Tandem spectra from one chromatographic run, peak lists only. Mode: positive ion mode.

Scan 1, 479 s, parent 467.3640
(100.0472 m/z, 7.3) / (109.0996 m/z, 6.1) / (115.9504 m/z, 9.9) / (157.0036 m/z, 5.6) / (163.0780 m/z, 4.8) / (184.8775 m/z, 3.7) / (211.1219 m/z, 5.1) / (213.1532 m/z, 4.0) / (217.1327 m/z, 8.8) / (223.0949 m/z, 4.6) / (227.1173 m/z, 3.6) / (227.1571 m/z, 6.8) / (230.1326 m/z, 3.0) / (273.1972 m/z, 4.0) / (296.1586 m/z, 3.7) / (303.1744 m/z, 5.2) / (321.2036 m/z, 4.7) / (360.2507 m/z, 4.2) / (377.1501 m/z, 7.6) / (392.1850 m/z, 3.6) / (416.2149 m/z, 6.8) / (421.1510 m/z, 3.7) / (424.3018 m/z, 3.0) / (451.1319 m/z, 5.3) / (451.3593 m/z, 4.2) / (452.3010 m/z, 4.0) / (465.3349 m/z, 23.2) / (467.3571 m/z, 100.0)

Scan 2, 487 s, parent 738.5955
(111.0821 m/z, 6.1) / (145.0942 m/z, 13.1) / (145.1215 m/z, 100.0) / (146.1237 m/z, 10.1) / (155.0941 m/z, 7.6) / (195.1222 m/z, 7.3) / (223.1297 m/z, 6.6) / (271.1010 m/z, 4.4) / (289.2409 m/z, 25.9) / (289.2663 m/z, 15.7) / (290.2348 m/z, 6.9) / (297.0887 m/z, 5.0) / (361.2920 m/z, 10.2) / (387.3134 m/z, 6.0) / (409.3332 m/z, 4.7) / (419.3257 m/z, 4.4) / (434.3842 m/z, 6.5) / (435.3487 m/z, 7.0) / (491.3126 m/z, 4.9) / (506.4406 m/z, 7.1) / (548.2764 m/z, 4.6) / (577.4583 m/z, 5.4) / (608.2029 m/z, 5.6) / (721.5855 m/z, 15.1) / (735.4838 m/z, 5.3) / (735.5952 m/z, 5.7) / (736.4933 m/z, 11.9) / (738.6025 m/z, 21.4)

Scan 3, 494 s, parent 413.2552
(119.0881 m/z, 72.5) / (123.0441 m/z, 86.2) / (158.1037 m/z, 82.5) / (167.0404 m/z, 76.3) / (175.0741 m/z, 75.0) / (175.1481 m/z, 92.5) / (223.2026 m/z, 56.3) / (225.1350 m/z, 70.0) / (229.0974 m/z, 56.3) / (230.9836 m/z, 41.3) / (238.1883 m/z, 73.7) / (259.2091 m/z, 23.8) / (300.2405 m/z, 47.5) / (301.1437 m/z, 60.0) / (301.2864 m/z, 50.0) / (304.0981 m/z, 18.8) / (342.1669 m/z, 40.0) / (355.1803 m/z, 83.8) / (355.3074 m/z, 30.0) / (395.2182 m/z, 46.3) / (409.9978 m/z, 46.3) / (411.1994 m/z, 100.0) / (411.2979 m/z, 95.0) / (411.3779 m/z, 93.8)

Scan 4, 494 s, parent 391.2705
(113.1341 m/z, 8.3) / (114.1355 m/z, 8.7) / (149.0216 m/z, 100.0) / (150.0285 m/z, 9.7) / (167.0324 m/z, 23.9) / (168.0362 m/z, 4.8) / (169.0418 m/z, 6.3) / (267.0435 m/z, 6.4) / (275.1271 m/z, 5.3) / (279.1692 m/z, 3.3) / (280.1553 m/z, 5.0) / (315.1233 m/z, 7.1) / (336.8826 m/z, 6.3) / (348.2644 m/z, 5.7) / (349.1602 m/z, 5.8) / (389.1723 m/z, 4.6) / (389.2553 m/z, 5.3)

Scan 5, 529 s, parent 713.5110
(101.0624 m/z, 1.7) / (137.0361 m/z, 1.1) / (149.0935 m/z, 0.9) / (177.2287 m/z, 0.8) / (193.1113 m/z, 1.4) / (196.1159 m/z, 0.8) / (227.1151 m/z, 0.8) / (227.1958 m/z, 0.9) / (241.1519 m/z, 1.0) / (258.2885 m/z, 1.0) / (269.1677 m/z, 0.9) / (303.2215 m/z, 0.9) / (333.2176 m/z, 1.2) / (340.1014 m/z, 1.2) / (349.1984 m/z, 1.0) / (370.1225 m/z, 1.0) / (383.2029 m/z, 1.3) / (429.2928 m/z, 0.9) / (431.1989 m/z, 1.0) / (443.7793 m/z, 1.3) / (470.2538 m/z, 1.1) / (528.6614 m/z, 0.9) / (537.8057 m/z, 0.8) / (547.2742 m/z, 1.0) / (573.2162 m/z, 0.9) / (655.4088 m/z, 0.9) / (694.5104 m/z, 0.9) / (713.5167 m/z, 100.0)

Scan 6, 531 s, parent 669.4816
(255.0864 m/z, 0.8) / (282.2719 m/z, 1.1) / (303.1604 m/z, 1.2) / (309.1102 m/z, 0.8) / (311.1389 m/z, 1.5) / (314.2874 m/z, 0.8) / (319.1905 m/z, 0.9) / (323.1450 m/z, 0.8) / (331.2148 m/z, 0.8) / (353.2446 m/z, 0.9) / (388.1259 m/z, 1.3) / (395.2775 m/z, 0.8) / (397.3041 m/z, 0.7) / (403.1768 m/z, 1.0) / (413.2800 m/z, 0.8) / (428.1568 m/z, 0.9) / (458.1532 m/z, 1.0) / (469.3116 m/z, 1.0) / (507.0859 m/z, 0.8) / (549.3745 m/z, 1.1) / (631.5400 m/z, 0.8) / (653.4653 m/z, 0.8) / (653.6196 m/z, 0.9) / (654.5018 m/z, 0.7) / (667.2634 m/z, 0.8) / (667.3677 m/z, 0.9) / (667.4923 m/z, 2.0) / (669.4912 m/z, 100.0)

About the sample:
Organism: Mus musculus
Instrument: maXis
Preparation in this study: Mouse samples and SA113 culture extracts (EtOAc/CHCl3 or MeOH) analysed by LC-MS on a maXis qTOF instrument.
Group: G2
Title: Staphylococcus aureus SA113 - Mice atopic dermatitis experiments
MassIVE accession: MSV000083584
